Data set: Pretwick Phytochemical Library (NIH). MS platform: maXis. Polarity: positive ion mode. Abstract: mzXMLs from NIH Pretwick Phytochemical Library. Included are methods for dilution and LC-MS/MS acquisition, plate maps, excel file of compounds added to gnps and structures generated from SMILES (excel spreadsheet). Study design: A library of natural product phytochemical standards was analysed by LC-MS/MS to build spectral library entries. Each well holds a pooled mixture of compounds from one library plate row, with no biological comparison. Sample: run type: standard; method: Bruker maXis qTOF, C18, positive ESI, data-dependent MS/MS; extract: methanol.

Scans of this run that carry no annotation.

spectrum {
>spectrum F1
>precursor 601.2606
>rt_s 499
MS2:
598.380 999,
325.022 532,
329.259 486,
598.901 477,
226.854 468,
227.139 458,
351.664 458,
284.856 449,
563.677 412,
405.252 403,
546.283 376,
107.967 367,
564.301 367,
586.061 367,
263.160 357,
570.364 357,
599.420 357,
392.682 348,
584.530 348,
599.527 348,
366.245 339,
373.883 339
}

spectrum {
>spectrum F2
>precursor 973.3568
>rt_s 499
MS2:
362.918 999,
970.738 885,
226.952 874,
430.928 851,
970.672 738,
200.959 727,
372.180 704,
801.540 658,
802.542 647,
634.531 568,
366.908 556,
172.902 545,
451.266 545,
565.432 545,
262.918 534,
287.109 522,
432.954 511,
461.902 511,
554.829 511,
560.150 511,
577.368 511,
241.072 500
}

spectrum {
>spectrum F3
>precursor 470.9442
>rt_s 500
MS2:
172.114 999,
286.035 203,
116.055 196,
469.385 186,
126.129 103,
439.334 96,
402.048 84,
107.959 81,
129.996 77,
123.092 76,
122.096 72,
171.854 70,
270.854 70,
288.033 70,
279.796 69,
174.112 65,
468.452 65,
128.142 64,
177.086 62,
175.176 58,
271.782 58,
279.900 55
}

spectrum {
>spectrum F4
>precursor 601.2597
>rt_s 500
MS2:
598.900 999,
598.396 789,
240.220 453,
408.946 445,
237.099 428,
128.952 411,
599.388 403,
599.551 403,
363.170 378,
599.298 378,
179.096 369,
276.818 369,
436.423 369,
589.023 361,
257.182 353,
365.236 353,
598.996 353,
151.969 344,
596.203 344,
95.859 336,
226.952 336,
543.880 336
}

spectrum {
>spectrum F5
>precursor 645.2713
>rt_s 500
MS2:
121.012 999,
642.912 578,
153.004 496,
391.289 452,
642.424 402,
172.121 358,
627.057 327,
560.788 321,
641.952 314,
116.055 302,
392.374 295,
573.210 283,
643.410 283,
105.004 276,
305.134 276,
158.964 270,
439.163 270,
527.948 264,
135.004 258,
385.196 258,
321.332 251,
532.347 251
}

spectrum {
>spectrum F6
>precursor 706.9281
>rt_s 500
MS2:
216.923 999,
303.978 837,
224.060 810,
283.280 783,
670.151 743,
488.221 621,
296.913 608,
323.180 608,
591.377 608,
282.814 594,
359.066 594,
612.830 594,
197.968 581,
266.996 581,
122.123 567,
703.583 567,
243.943 540,
282.958 540,
568.099 540,
622.888 540,
661.451 540,
672.900 540
}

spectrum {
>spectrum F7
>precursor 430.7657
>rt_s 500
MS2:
311.298 999,
158.964 709,
148.088 411,
195.000 362,
184.890 346,
210.083 314,
371.163 314,
230.073 306,
429.152 306,
226.057 282,
310.276 250,
298.172 201,
387.270 201,
428.353 177,
309.275 72
}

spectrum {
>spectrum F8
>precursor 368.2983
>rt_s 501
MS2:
341.791 999,
325.312 870,
148.946 832,
268.269 777,
199.127 740,
158.961 629,
159.101 610,
324.329 610,
308.149 518,
206.198 481,
354.053 425,
213.251 370,
185.809 185
}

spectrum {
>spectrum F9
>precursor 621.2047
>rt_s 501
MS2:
619.427 999,
618.465 473,
107.968 412,
619.518 403,
226.959 386,
588.916 368,
518.456 351,
311.299 333,
333.076 333,
452.340 324,
168.934 316,
216.926 316,
461.350 316,
340.356 307,
330.115 298,
280.906 289,
327.887 289,
464.712 280,
594.562 280,
618.554 280,
353.967 272,
611.038 272
}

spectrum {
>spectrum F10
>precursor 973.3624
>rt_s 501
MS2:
362.923 999,
351.108 931,
333.092 834,
226.943 650,
970.722 650,
305.097 630,
913.636 562,
241.106 543,
271.100 524,
913.685 524,
914.679 514,
181.920 494,
417.288 475,
287.096 465,
560.317 465,
559.512 446,
606.055 446,
801.528 436,
316.109 427,
427.044 427,
969.641 427,
276.927 417
}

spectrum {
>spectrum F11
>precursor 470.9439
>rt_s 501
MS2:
172.114 999,
116.053 958,
469.396 354,
433.729 230,
284.027 227,
145.052 192,
173.121 182,
339.312 182,
311.295 175,
331.146 175,
117.056 165,
169.074 165,
288.050 165,
124.075 161,
286.020 155,
438.805 151,
184.888 148,
204.081 148,
429.272 144,
238.942 141,
286.045 134,
398.827 117
}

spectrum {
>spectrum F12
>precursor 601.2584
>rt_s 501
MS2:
598.403 999,
599.388 597,
226.953 331,
120.988 307,
597.380 302,
598.875 302,
435.272 290,
375.220 278,
513.285 278,
107.968 272,
329.235 272,
311.375 260,
373.168 254,
511.353 242,
186.888 237,
314.163 225,
507.337 225,
574.154 225,
226.111 219,
226.255 219,
599.332 219,
409.147 213
}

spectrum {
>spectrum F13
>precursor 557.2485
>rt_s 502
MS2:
555.377 999,
554.366 912,
554.857 710,
363.026 613,
553.888 447,
279.191 403,
358.252 403,
200.863 377,
555.335 377,
555.386 377,
135.004 368,
177.020 368,
182.896 368,
184.880 368,
394.941 368,
226.937 359,
238.210 359,
158.967 351,
142.936 324,
218.915 324,
287.149 324,
555.476 324
}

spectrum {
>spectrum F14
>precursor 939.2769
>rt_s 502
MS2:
243.942 999,
937.638 987,
225.035 592,
301.156 592,
725.143 592,
282.162 567,
217.102 555,
216.873 543,
311.933 543,
512.835 543,
533.860 543,
158.964 518,
200.951 518,
399.861 518,
661.406 518,
226.949 506,
565.413 506,
462.976 493,
466.206 493,
655.487 493,
731.433 493,
937.561 493
}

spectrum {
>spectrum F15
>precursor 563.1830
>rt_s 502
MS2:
282.274 999,
561.377 662,
532.860 628,
281.300 583,
156.876 572,
146.099 561,
560.510 561,
426.995 539,
560.318 505,
143.846 483,
167.062 471,
271.152 471,
199.003 449,
226.956 449,
327.329 438,
184.890 426,
530.801 426,
547.242 426,
507.310 415,
521.975 415,
532.527 404,
229.090 393
}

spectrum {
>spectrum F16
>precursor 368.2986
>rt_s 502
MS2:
324.321 999,
352.198 511,
259.223 391,
191.082 358,
225.137 348,
282.279 348,
160.012 304,
320.167 239,
284.994 109,
321.686 109,
143.029 54,
312.919 54
}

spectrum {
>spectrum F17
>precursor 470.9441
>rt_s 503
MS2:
172.116 999,
116.053 490,
469.382 421,
286.036 160,
297.116 160,
136.024 149,
253.871 133,
210.072 130,
468.341 130,
270.018 128,
158.960 125,
186.005 125,
174.122 120,
116.018 115,
173.121 115,
137.021 112,
468.922 109,
115.916 107,
159.087 107,
403.175 101,
219.066 99,
266.171 99
}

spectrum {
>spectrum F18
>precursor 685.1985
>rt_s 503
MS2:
682.456 999,
226.955 800,
606.394 759,
683.433 759,
329.230 706,
107.964 680,
147.063 680,
171.096 640,
155.180 626,
313.155 626,
325.298 613,
560.724 613,
283.267 600,
304.940 600,
540.850 600,
581.868 600,
288.158 586,
577.445 573,
264.149 560,
311.293 546,
682.491 546,
343.136 533
}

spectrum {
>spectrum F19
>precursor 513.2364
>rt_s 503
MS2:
172.121 999,
158.965 959,
511.324 746,
509.173 732,
116.055 719,
268.028 679,
240.964 613,
511.388 599,
177.964 586,
173.112 559,
182.896 546,
269.951 546,
272.225 533,
107.966 519,
123.099 519,
157.003 506,
315.823 506,
314.336 493,
381.779 493,
220.189 480,
269.066 480,
133.069 453
}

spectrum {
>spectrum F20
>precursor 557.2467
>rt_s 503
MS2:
554.873 999,
545.353 600,
132.993 566,
226.953 555,
353.152 522,
209.862 511,
405.821 511,
302.190 500,
429.302 500,
135.000 477,
555.341 477,
184.893 466,
439.347 466,
202.206 455,
193.107 411,
200.864 411,
520.303 411,
554.361 411,
326.988 400,
527.373 400,
553.869 388,
371.171 366
}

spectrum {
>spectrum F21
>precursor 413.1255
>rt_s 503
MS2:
227.076 999,
159.034 978,
329.263 916,
343.221 916,
370.202 895,
395.159 853,
107.964 812,
347.167 770,
371.156 749,
229.980 707,
411.280 687,
116.053 645,
336.171 624,
338.331 624,
372.165 624,
370.079 603,
244.123 541,
301.139 520,
316.202 458,
354.173 396
}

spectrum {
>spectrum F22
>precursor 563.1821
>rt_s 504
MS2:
561.395 999,
281.297 807,
357.139 783,
560.524 734,
217.105 722,
287.126 674,
281.254 626,
102.064 578,
226.949 578,
483.051 554,
178.115 529,
374.889 529,
282.271 518,
255.058 506,
436.960 481,
282.294 470,
436.798 470,
525.323 470,
227.956 458,
559.824 458,
399.181 445,
561.530 445
}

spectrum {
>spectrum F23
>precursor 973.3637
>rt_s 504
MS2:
971.689 999,
351.101 905,
226.951 637,
971.729 621,
262.105 614,
333.095 614,
914.682 527,
362.909 511,
309.139 496,
305.098 488,
970.705 441,
287.091 433,
191.181 393,
301.212 393,
245.082 386,
395.084 386,
354.417 370,
261.109 362,
333.960 362,
176.044 354,
913.668 354,
220.136 346
}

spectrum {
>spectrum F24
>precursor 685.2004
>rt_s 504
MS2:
683.426 999,
288.154 691,
308.383 666,
192.949 653,
283.270 653,
248.825 627,
129.985 615,
458.414 602,
144.121 589,
185.107 589,
198.961 576,
559.809 576,
645.133 576,
329.241 563,
346.796 563,
640.723 563,
683.541 563,
345.337 551,
226.950 538,
128.140 525,
325.977 525,
533.018 525
}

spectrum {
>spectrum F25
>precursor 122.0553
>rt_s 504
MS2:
107.074 999,
106.067 502,
108.079 261
}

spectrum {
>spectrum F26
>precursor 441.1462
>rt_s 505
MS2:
372.160 999,
187.182 944,
368.408 909,
439.359 763,
438.188 672,
241.109 654,
438.239 654,
199.127 618,
415.805 600,
242.998 581,
356.251 581,
184.882 545,
315.143 527,
357.127 509,
158.964 491,
371.144 491,
373.148 472,
375.331 472,
287.223 254,
412.176 236,
342.119 91
}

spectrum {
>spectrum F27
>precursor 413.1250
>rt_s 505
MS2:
302.169 999,
171.018 946,
384.814 928,
244.126 892,
276.057 803,
175.147 785,
356.168 785,
270.284 767,
301.153 749,
186.086 732,
371.158 732,
140.996 696,
257.952 660,
345.200 660,
131.083 643,
411.316 571,
327.158 89,
348.425 89
}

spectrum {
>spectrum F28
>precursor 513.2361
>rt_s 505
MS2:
511.350 999,
478.782 844,
158.963 745,
172.124 717,
200.872 703,
510.345 703,
424.654 689,
110.928 661,
283.809 647,
483.357 647,
200.849 633,
176.076 605,
217.795 591,
244.014 577,
241.304 563,
286.047 563,
252.866 549,
510.849 549,
473.103 535,
443.315 521,
443.214 450,
510.242 450
}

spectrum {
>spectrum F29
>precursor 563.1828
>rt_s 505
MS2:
561.385 999,
158.961 581,
140.095 375,
404.931 360,
516.732 360,
397.326 338,
371.163 331,
560.365 323,
560.874 309,
224.096 301,
226.948 301,
281.300 294,
333.014 294,
361.076 287,
400.370 287,
175.946 279,
309.174 279,
560.427 279,
185.882 272,
426.962 272,
326.128 265,
561.260 265
}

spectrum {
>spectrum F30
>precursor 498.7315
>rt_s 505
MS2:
158.967 999,
377.250 397,
264.265 374,
496.816 374,
163.078 343,
166.147 343,
236.056 336,
247.089 336,
261.104 328,
497.225 320,
117.056 290,
184.889 282,
137.042 267,
496.329 259,
128.138 252,
290.294 244,
303.246 244,
226.896 236,
307.828 221,
322.990 183,
465.313 183,
354.874 175
}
